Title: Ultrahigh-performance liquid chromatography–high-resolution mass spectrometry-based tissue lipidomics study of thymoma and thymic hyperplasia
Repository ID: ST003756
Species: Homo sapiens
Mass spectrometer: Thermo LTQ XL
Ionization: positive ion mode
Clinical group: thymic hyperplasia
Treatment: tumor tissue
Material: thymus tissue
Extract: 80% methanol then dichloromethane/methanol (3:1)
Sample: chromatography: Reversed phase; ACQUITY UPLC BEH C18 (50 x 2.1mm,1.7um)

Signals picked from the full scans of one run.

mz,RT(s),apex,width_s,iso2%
888.299,883,1.1e4,8,41
874.264,883,6.7e3,4,-
873.262,883,5.8e3,5,-
839.227,883,5.1e3,5,-
208.063,883,4.8e3,6,-
208.313,883,4.5e3,5,-
992.809,883,3.6e3,18,-
112.075,883,3.5e3,85,-
208.562,883,3.3e3,6,-
833.269,884,1.6e4,6,46
194.060,884,5.3e3,67,-
833.147,884,4.3e3,4,-
186.148,884,3.3e3,62,-
922.767,885,1.1e4,15,-
273.493,885,6.6e3,18,-
666.637,885,5.6e3,9,-
859.721,885,5.6e3,11,-
832.324,885,5.5e3,7,-
794.730,885,4.3e3,41,-
964.777,885,4.0e3,50,-
726.621,885,3.9e3,69,-
872.631,885,3.1e3,8,-
846.618,886,2.7e4,12,16
550.626,886,1.4e4,28,-
910.746,886,9.6e3,8,-
196.797,886,8.9e3,6,-
640.620,886,7.1e3,20,-
1072.796,886,7.0e3,13,-
198.682,886,5.4e3,11,-
833.707,887,2.8e4,8,17
878.696,887,2.8e4,7,19
938.777,887,1.4e4,17,-
1044.763,887,8.8e3,15,-
871.643,887,7.8e3,9,-
823.663,887,6.5e3,6,-
1000.813,887,4.4e3,66,-
960.729,887,4.1e3,6,-
644.635,887,3.8e3,33,-
429.331,887,3.8e3,13,-
185.164,887,3.7e3,13,-
819.687,887,3.3e3,10,-
966.795,887,3.1e3,31,-
948.783,888,3.0e4,12,-
238.094,888,1.1e4,124,-
223.148,888,8.2e3,81,-
608.595,888,7.8e3,7,-
850.709,888,4.2e3,19,-
780.632,888,3.6e3,50,-
700.257,888,3.4e3,7,-
1025.819,888,3.3e3,7,-
167.154,888,3.1e3,85,-
920.751,889,1.4e4,10,-
568.564,889,9.0e3,49,-
846.715,889,7.1e3,10,-
600.517,889,6.3e3,35,-
776.649,889,6.0e3,7,-
802.664,889,5.3e3,7,-
911.749,889,5.0e3,9,-
732.610,889,3.8e3,49,-
131.117,889,3.7e3,27,-
629.551,889,3.6e3,52,-
196.154,889,3.6e3,37,-
123.091,889,3.4e3,47,-
634.610,890,1.8e4,6,-
619.524,890,9.2e3,10,-
620.631,890,6.0e3,7,-
551.629,890,5.6e3,33,-
872.713,890,4.7e3,8,-
679.668,890,4.5e3,6,-
663.451,890,4.1e3,18,-
852.681,891,2.0e4,6,-
974.798,891,1.8e4,16,-
876.724,891,6.7e3,15,-
936.762,891,6.4e3,11,-
736.540,891,6.2e3,31,-
198.684,891,5.5e3,28,-
879.744,891,4.7e3,13,-
579.530,891,3.7e3,7,-
566.548,891,3.2e3,67,-
656.580,892,2.5e4,20,-
666.600,892,2.1e4,8,-
946.767,892,1.1e4,16,-
694.631,892,7.2e3,7,-
636.626,892,6.9e3,7,-
667.506,892,5.8e3,12,-
586.538,892,3.1e3,62,-
640.585,893,7.0e4,6,-
668.616,893,3.9e4,6,9
684.611,893,3.6e4,14,7
709.512,893,3.3e4,36,-
680.478,893,2.9e4,35,10
980.788,893,4.3e3,19,-
645.539,893,3.8e3,5,-
900.761,893,3.5e3,11,-
854.696,894,1.7e4,7,-
878.740,894,8.7e3,15,-
996.305,894,4.8e3,10,-
832.697,894,4.1e3,29,-
687.553,894,3.6e3,14,-
490.423,894,3.4e3,26,-
965.779,894,3.2e3,14,-
657.583,895,8.9e3,30,-
518.454,895,6.0e3,34,-
1002.828,895,3.6e3,34,-
569.567,895,3.4e3,51,-
1136.798,896,2.3e4,6,26
677.689,896,2.3e4,6,-
1153.824,896,6.7e3,6,-
831.691,896,4.1e3,8,-
624.233,896,3.5e3,48,-
111.054,896,3.5e3,15,-
904.757,897,4.3e4,14,-
860.730,897,1.1e4,20,-
798.678,897,8.6e3,7,-
828.681,897,8.5e3,8,-
956.789,898,6.0e4,10,-
902.741,898,2.5e4,16,-
993.847,898,9.4e3,17,-
830.704,898,8.4e3,6,-
916.783,898,5.6e3,16,-
679.705,898,4.6e3,6,-
103.421,898,3.7e3,7,-
890.768,898,3.5e3,15,-
990.829,899,5.6e3,15,-
744.667,899,5.1e3,11,-
1001.819,899,4.2e3,16,-
926.740,899,3.7e3,4,-
966.829,899,3.4e3,15,-
986.834,899,3.1e3,8,-
964.814,900,6.4e3,18,-
800.302,900,6.3e3,12,-
716.636,900,6.2e3,13,-
928.757,901,2.6e4,12,-
775.270,901,1.8e4,10,-
992.844,901,1.4e4,16,-
1018.859,901,9.4e3,15,-
803.700,901,7.3e3,6,-
818.659,901,5.7e3,8,-
935.728,901,4.2e3,8,-
917.715,901,3.4e3,10,-
844.675,902,1.4e4,8,-
894.691,902,7.1e3,7,-
991.832,902,4.8e3,13,-
1021.768,902,3.9e3,8,-
652.657,902,3.2e3,6,-
123.055,903,4.1e4,458,-
773.273,904,5.8e4,11,-
974.746,904,2.5e4,7,14
604.600,904,7.0e3,7,-
178.037,904,5.9e3,42,-
1019.639,904,5.6e3,7,-
801.304,904,4.7e3,12,-
858.715,904,3.5e3,34,-
782.684,904,3.3e3,48,-
667.669,905,6.2e4,5,7
941.797,905,5.5e4,11,-
885.660,905,4.8e4,7,11
837.678,905,2.9e4,8,13
816.660,905,1.2e4,9,-
196.793,905,8.9e3,18,-
827.676,905,7.9e3,5,-
203.927,905,6.6e3,7,-
953.647,905,6.5e3,8,-
1046.778,905,6.4e3,13,-
1074.809,905,5.0e3,8,-
240.268,905,4.5e3,6,-
965.813,905,4.4e3,16,-
204.178,905,3.4e3,6,-
670.595,905,3.2e3,26,-
634.647,907,2.9e4,7,8
886.746,907,2.3e4,17,-
708.611,907,1.7e4,7,-
828.689,907,1.4e4,7,-
682.595,907,1.2e4,12,-
630.615,907,7.1e3,11,-
700.257,907,5.2e3,6,-
1020.764,907,3.6e3,20,-
912.762,908,5.9e4,12,-
693.685,908,5.2e4,9,-
736.642,908,2.8e4,7,-
710.626,908,2.0e4,7,-
762.658,908,1.6e4,5,-
815.619,908,8.3e3,8,-
884.730,908,6.9e3,21,-
982.802,908,6.1e3,22,-
701.569,908,6.0e3,24,-
805.809,908,5.2e3,7,-
754.653,908,3.9e3,34,-
943.802,908,3.6e3,10,-
596.595,909,2.6e4,60,-
598.574,909,2.2e4,41,-
196.789,909,8.9e3,11,-
643.632,909,8.4e3,29,-
734.627,909,8.1e3,7,-
952.816,909,5.5e3,9,-
828.643,909,4.9e3,13,-
808.700,909,4.8e3,22,-
482.951,909,4.7e3,7,-
532.543,910,2.0e4,8,-
637.657,910,1.1e4,10,-
